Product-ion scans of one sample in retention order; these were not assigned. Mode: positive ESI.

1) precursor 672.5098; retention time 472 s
strong (>30%): 133.0978 309.3065
medium (5-30%): 89.0677 111.0536 177.1275 184.0916 310.3096 393.2449 437.2788 481.3041 525.3380 569.3588 669.4733
weak (<5%): 87.0511 95.0567 95.0944 109.0740 113.0693 121.1108 131.0801 135.1293 149.1472 155.0832 178.1324 199.1184 221.1563 243.1447 247.2654 265.2782 287.1757 307.2887 311.3119 327.2294 613.3931 668.9581 670.4774

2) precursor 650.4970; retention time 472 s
strong (>30%): 133.0979 309.3065
medium (5-30%): 87.0523 89.0678 111.0533 121.1109 135.1283 155.0851 177.1277 310.3092 349.2115 393.2431 481.3025 525.3336 569.3669
weak (<5%): 95.0570 95.0939 131.0821 137.0714 184.0903 195.1403 221.1557 243.1455 247.2648 257.2473 261.1556 265.2722 283.2041 287.1782 305.1833 308.3210 311.3119 327.2290 437.2723 482.3027 609.3568

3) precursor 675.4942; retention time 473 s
strong (>30%): 89.0673 133.0972 309.3065
medium (5-30%): 87.0520 111.0537 135.1292 155.0842 177.1284 184.0897 247.2632 265.2757 310.3093 349.2129 393.2429 481.3062 525.3338 569.3576 672.4949 673.4534
weak (<5%): 95.0946 113.0709 121.1095 131.0835 137.0720 149.1469 157.1000 175.1138 199.1102 239.1691 243.1424 287.1779 307.2956 311.3155 323.2865 613.3916 657.4296

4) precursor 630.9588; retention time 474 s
strong (>30%): 89.0674 133.0973 309.3072 310.3114
medium (5-30%): 87.0512 111.0541 111.1279 135.1284 155.0830 177.1288 243.1450 265.2757 287.1739 305.1851 393.2444 437.2762 481.3063 525.3384 627.4596 628.4634 629.4222
weak (<5%): 95.0569 95.0944 109.1117 113.0698 131.0833 137.0725 144.0901 199.1145 247.2616 257.2529 261.1536 349.2115 569.3599 609.3593 613.3926

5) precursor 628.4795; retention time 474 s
strong (>30%): 133.0982 309.3072
medium (5-30%): 89.0676 95.0585 111.0538 155.0845 177.1297 243.1428 257.2518 265.2781 287.1769 310.3092 349.2156 393.2448 437.2758 481.2980 525.3350 625.4473 628.4729
weak (<5%): 81.0775 87.0529 95.0945 121.1123 131.0815 135.1287 137.0732 175.1638 195.1405 199.1141 239.1711 247.2656 283.1992 305.1819 307.2913 311.3115 624.9395

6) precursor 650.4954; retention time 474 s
strong (>30%): 133.0976 309.3059
medium (5-30%): 89.0665 99.0533 135.1296 149.1466 177.1292 184.0892 257.2532 283.2888 307.2951 310.3100 323.2879 437.2791 481.3001 525.3336 569.3697 647.4503
weak (<5%): 87.0520 95.0926 121.1115 137.0707 153.1411 155.0829 175.1082 195.1429 243.1467 247.2630 261.1526 265.2767 306.1522 311.3151 393.2400 570.3593 613.3879 648.4943

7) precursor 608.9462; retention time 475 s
strong (>30%): 89.0678 133.0981 309.3068
medium (5-30%): 87.0536 111.0540 131.0818 135.1296 155.0861 175.1635 177.1290 199.1168 243.1442 257.2512 265.2755 310.3097 393.2430 437.2749 481.3032 525.3338
weak (<5%): 95.0572 95.0932 111.1271 113.0708 121.1134 123.1262 137.0727 144.0929 151.1089 175.1113 221.1592 239.1733 247.2640 261.1548 305.1841 349.2134 521.3043

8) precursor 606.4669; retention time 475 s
strong (>30%): 133.0978 309.3070
medium (5-30%): 87.0520 89.0671 111.0530 121.1120 155.0825 177.1290 243.1464 257.2542 265.2791 310.3104 349.2167 437.2749 481.3030 525.3309 602.9216
weak (<5%): 81.0394 81.0737 95.0582 135.1287 137.0728 175.1644 187.1638 199.1142 247.2633 283.2928 287.1733 305.2768 307.2918 323.2819 331.2975 371.2593 393.2449 419.2686 603.4150

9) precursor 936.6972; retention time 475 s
strong (>30%): 133.0978 257.2495 309.3063 329.2773 936.7048
medium (5-30%): 87.0510 89.0674 111.1272 161.1475 177.1282 221.1587 229.2168 258.2531 305.2749 310.3105 323.2858 330.2813 525.3301 569.3656 932.6720 933.6709 934.6716
weak (<5%): 131.0826 155.0847 175.1124 243.1431 283.1982 287.1764 307.2929 327.2307 331.2870 375.2351 393.2433 437.2727 635.4442 919.6753

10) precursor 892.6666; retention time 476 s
strong (>30%): 133.0981 257.2498 309.3074 329.2767 892.6741
medium (5-30%): 87.0516 89.0675 161.1469 175.1123 177.1284 221.1580 229.2156 258.2538 287.1740 305.2753 310.3110 323.2867 330.2811 331.2880 525.3353 591.4111 875.6458 889.6354
weak (<5%): 111.1269 131.0829 155.0839 243.1452 305.1861 307.2901 331.2042 375.2360 437.2735 481.3066 569.3656 888.6472 890.6488

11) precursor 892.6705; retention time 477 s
strong (>30%): 133.0978 257.2493 309.3068 329.2766
medium (5-30%): 87.0519 89.0675 111.1262 161.1468 175.1125 177.1287 221.1592 229.2155 258.2526 305.2760 307.2908 310.3101 323.2872 330.2813 481.3029 525.3346 569.3635 889.6335 890.6266 892.6749
weak (<5%): 131.0829 155.0842 239.1702 243.1437 283.1991 287.1753 331.2038 349.2120 393.2432 437.2731 591.4061 613.3943

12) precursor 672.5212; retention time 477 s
strong (>30%): 257.2491 329.2769
medium (5-30%): 89.0675 133.0978 161.1470 175.1642 177.1277 258.2525 309.3066 330.2802 371.2618 672.5223
weak (<5%): 87.0497 95.0947 121.1114 123.1268 135.1295 147.1289 149.1463 155.0843 162.1510 163.1631 184.0901 187.1646 201.1826 229.2177 265.2802 283.2025 310.3128 331.2843 481.3036 655.5013 669.4740 670.4666

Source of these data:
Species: Leptospira
Acquired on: maXis
Preparation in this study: Leptospira cultures in EMJH or MM extracted from different culture volumes; C18 reversed-phase UHPLC, Bruker maXis Impact, positive-mode LC-MS/MS.
Extract: 10 mL culture volume extracted
Medium: EMJH
Method: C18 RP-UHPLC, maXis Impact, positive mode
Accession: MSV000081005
